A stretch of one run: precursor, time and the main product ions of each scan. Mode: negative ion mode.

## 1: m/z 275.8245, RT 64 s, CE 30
(68.9945,4);(112.9845,22);(160.8412,2);(162.8385,4);(181.8371,100);(240.8551,4);(275.8244,15)

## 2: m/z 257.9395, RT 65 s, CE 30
(100.9323,2);(145.9409,2);(212.9104,4);(219.8454,31);(221.8419,79);(221.9753,3);(224.9950,3);(257.9395,100)

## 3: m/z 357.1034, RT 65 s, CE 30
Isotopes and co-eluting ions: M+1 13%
(61.0663,6);(63.0443,5);(68.9945,23);(82.0212,6);(112.9846,100);(114.9352,18);(121.0283,13);(198.2301,5);(248.9740,40);(308.1297,5)

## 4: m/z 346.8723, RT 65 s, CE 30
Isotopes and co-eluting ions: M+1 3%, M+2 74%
(248.9735,100);(346.8721,7)

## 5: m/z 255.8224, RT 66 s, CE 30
(112.9845,2);(161.8735,4);(219.8454,100)

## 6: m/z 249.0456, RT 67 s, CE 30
(248.8988,1);(248.9497,1);(248.9735,100);(249.0041,1)

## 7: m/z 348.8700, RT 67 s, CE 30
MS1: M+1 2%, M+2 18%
(248.9735,100);(348.8698,6)

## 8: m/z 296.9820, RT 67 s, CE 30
(68.9946,16);(91.0904,2);(92.9271,3);(112.9846,100);(224.8531,6)

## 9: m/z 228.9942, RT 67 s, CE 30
(68.9945,24);(112.9845,100);(132.9908,2);(182.9882,14)

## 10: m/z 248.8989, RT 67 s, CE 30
(248.9013,1);(248.9435,1);(248.9734,100);(249.0045,1)

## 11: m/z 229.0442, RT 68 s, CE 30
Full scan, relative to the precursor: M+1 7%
(68.9945,25);(112.9846,100);(182.9882,11)

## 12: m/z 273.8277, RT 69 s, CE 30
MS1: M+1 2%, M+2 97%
(68.9945,3);(112.9845,20);(160.8412,3);(179.8400,100);(238.8583,5);(273.8277,15)

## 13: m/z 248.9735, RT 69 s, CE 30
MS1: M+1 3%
(248.9435,1);(248.9736,100);(249.0045,1);(249.0455,1)

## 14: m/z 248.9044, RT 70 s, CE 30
(248.9428,1);(248.9494,1);(248.9735,100);(248.9971,1);(249.0456,1)

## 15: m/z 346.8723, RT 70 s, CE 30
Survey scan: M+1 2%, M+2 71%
(248.9735,100);(346.8721,7)

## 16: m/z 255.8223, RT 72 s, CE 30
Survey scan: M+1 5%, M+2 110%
(112.9846,4);(161.8734,4);(219.8454,100)

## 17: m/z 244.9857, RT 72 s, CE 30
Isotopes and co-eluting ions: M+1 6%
(129.0552,3);(180.9889,100);(224.8302,4);(244.9859,2)

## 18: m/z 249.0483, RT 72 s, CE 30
(248.9431,1);(248.9494,1);(248.9735,100);(249.0043,1);(249.0462,1)

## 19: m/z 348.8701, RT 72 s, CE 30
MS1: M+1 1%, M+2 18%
(248.9735,100);(348.8698,6)

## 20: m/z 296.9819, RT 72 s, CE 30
(68.9945,24);(112.9845,100);(224.8445,4);(224.8573,4)

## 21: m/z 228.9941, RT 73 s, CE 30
(68.9945,23);(112.9846,100);(182.9882,12)

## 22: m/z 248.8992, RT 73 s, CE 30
(248.9013,1);(248.9431,1);(248.9494,1);(248.9735,100);(248.9972,1);(249.0042,1)

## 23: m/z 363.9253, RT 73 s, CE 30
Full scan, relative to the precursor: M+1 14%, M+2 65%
(57.0840,3);(63.0569,4);(141.8673,100);(150.0487,3);(159.8781,24);(162.8384,5);(164.8354,54);(183.9447,3);(224.2260,3);(316.2429,4);(363.9252,89)

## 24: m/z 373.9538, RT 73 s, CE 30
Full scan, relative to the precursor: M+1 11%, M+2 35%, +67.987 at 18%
(103.9194,5);(160.8414,25);(297.8212,3);(328.9563,100)

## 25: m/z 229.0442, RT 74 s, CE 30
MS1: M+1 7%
(68.9945,26);(112.9846,100);(132.9909,2);(182.9882,11)

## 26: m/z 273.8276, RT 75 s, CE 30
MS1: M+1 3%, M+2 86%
(68.9945,3);(112.9845,21);(160.8412,2);(179.8400,100);(238.8584,4);(273.8277,15)

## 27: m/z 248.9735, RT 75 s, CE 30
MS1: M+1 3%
(248.9426,1);(248.9735,100);(249.0036,1)

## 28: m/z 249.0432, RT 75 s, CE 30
(248.9435,1);(248.9735,100);(249.0044,1);(249.0475,1)

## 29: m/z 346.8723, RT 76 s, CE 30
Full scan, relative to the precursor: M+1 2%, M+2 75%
(248.9735,100);(346.8722,7)

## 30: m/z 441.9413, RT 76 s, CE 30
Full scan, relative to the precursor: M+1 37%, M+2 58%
(68.9723,7);(68.9945,32);(69.0644,8);(112.9845,78);(133.8374,7);(150.8942,8);(304.8023,8);(347.9543,100);(352.9203,7);(373.0668,9);(405.9392,9);(441.9420,10)

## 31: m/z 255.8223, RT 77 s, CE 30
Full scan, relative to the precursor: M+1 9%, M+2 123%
(112.9845,5);(161.8734,4);(219.8454,100)

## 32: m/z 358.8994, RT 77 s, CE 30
(102.1197,4);(116.9334,76);(128.1371,4);(174.2086,5);(223.1447,16);(248.9735,100);(250.9218,5);(283.2373,4);(314.9096,6)

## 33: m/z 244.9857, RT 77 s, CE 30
(180.9889,100)

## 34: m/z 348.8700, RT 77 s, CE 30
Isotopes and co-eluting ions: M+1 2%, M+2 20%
(248.9736,100);(348.8700,7)

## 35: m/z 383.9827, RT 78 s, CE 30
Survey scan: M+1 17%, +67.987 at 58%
(53.0373,10);(61.0099,11);(68.0360,12);(68.9401,10);(98.1309,13);(102.1212,12);(192.8114,13);(220.9882,12);(224.9392,36);(294.9945,100);(331.3605,11);(338.9851,68)

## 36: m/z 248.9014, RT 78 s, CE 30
(248.9436,1);(248.9736,100);(249.0045,1)

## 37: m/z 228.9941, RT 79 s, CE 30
(68.9945,25);(112.9845,100);(182.9881,11)

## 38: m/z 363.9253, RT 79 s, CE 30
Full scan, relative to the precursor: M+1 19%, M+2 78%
(141.8674,100);(159.8781,20);(215.8868,6);(348.9014,2);(363.9253,94)

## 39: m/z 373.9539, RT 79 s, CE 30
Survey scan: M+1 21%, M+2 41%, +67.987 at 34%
(103.9191,4);(160.8413,6);(224.9590,2);(328.9562,100)

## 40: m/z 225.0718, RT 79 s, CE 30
(69.0157,3);(78.9578,6);(80.9749,4);(94.9351,53);(102.1199,3);(123.9011,14);(125.8988,100);(126.9041,13);(127.0802,3);(127.8966,4);(139.8961,12);(164.8357,4);(164.8951,7);(169.0088,30);(178.8336,13);(178.9742,6);(181.0081,6);(181.0663,3);(192.8903,4);(200.9707,3);(204.9894,3);(225.0720,94)

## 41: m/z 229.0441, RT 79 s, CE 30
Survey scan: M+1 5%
(68.9946,24);(112.9846,100);(182.9881,11)

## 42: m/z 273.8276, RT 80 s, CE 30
(68.9945,3);(112.9845,22);(160.8413,3);(179.8400,100);(238.8583,5);(273.8278,15)

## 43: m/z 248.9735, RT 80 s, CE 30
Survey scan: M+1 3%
(248.9013,1);(248.9426,1);(248.9494,1);(248.9735,100);(249.0037,1)

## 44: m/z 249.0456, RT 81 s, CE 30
(248.9026,1);(248.9735,100);(249.0043,1)

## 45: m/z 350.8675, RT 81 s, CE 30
(248.9735,100);(350.8676,6)

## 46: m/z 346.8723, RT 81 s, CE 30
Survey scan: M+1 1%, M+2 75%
(248.9735,100);(346.8722,6)

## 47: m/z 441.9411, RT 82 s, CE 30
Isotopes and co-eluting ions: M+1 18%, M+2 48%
(68.9945,22);(112.9845,100);(308.2192,11);(347.9548,88);(411.1739,10);(414.3229,12);(441.9414,11)

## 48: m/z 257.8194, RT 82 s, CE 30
(68.9946,2);(99.9247,8);(100.9326,15);(112.9845,11);(115.9197,23);(118.9231,14);(119.9309,2);(144.9224,10);(163.8696,14);(212.9106,27);(219.8454,40);(221.8422,100);(224.1930,3);(224.2056,3);(257.8193,3)

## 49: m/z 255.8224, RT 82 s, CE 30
(112.9846,4);(161.8738,5);(219.8454,100);(224.1590,2)

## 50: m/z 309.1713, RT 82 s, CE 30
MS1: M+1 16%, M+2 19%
(58.9560,13);(63.9725,15);(79.1137,15);(93.0832,15);(99.0077,28);(113.0859,16);(179.1071,100);(219.1756,29);(223.1912,52);(225.1382,18);(225.1487,18);(309.1716,27)

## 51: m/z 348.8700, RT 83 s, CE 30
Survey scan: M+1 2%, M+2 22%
(248.9736,100);(348.8700,6)

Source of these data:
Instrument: Thermo Q Exactive HF-X Orbitrap
Study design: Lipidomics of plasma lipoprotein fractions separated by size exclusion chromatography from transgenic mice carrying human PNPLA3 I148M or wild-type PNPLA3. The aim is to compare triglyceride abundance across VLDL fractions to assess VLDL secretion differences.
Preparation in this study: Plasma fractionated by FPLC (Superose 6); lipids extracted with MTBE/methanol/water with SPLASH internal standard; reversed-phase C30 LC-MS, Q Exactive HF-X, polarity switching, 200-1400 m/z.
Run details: run type: pooled QC; method: reversed phase C30, polarity switching; material: Blood (plasma); sec fraction: QC Pool
Dataset: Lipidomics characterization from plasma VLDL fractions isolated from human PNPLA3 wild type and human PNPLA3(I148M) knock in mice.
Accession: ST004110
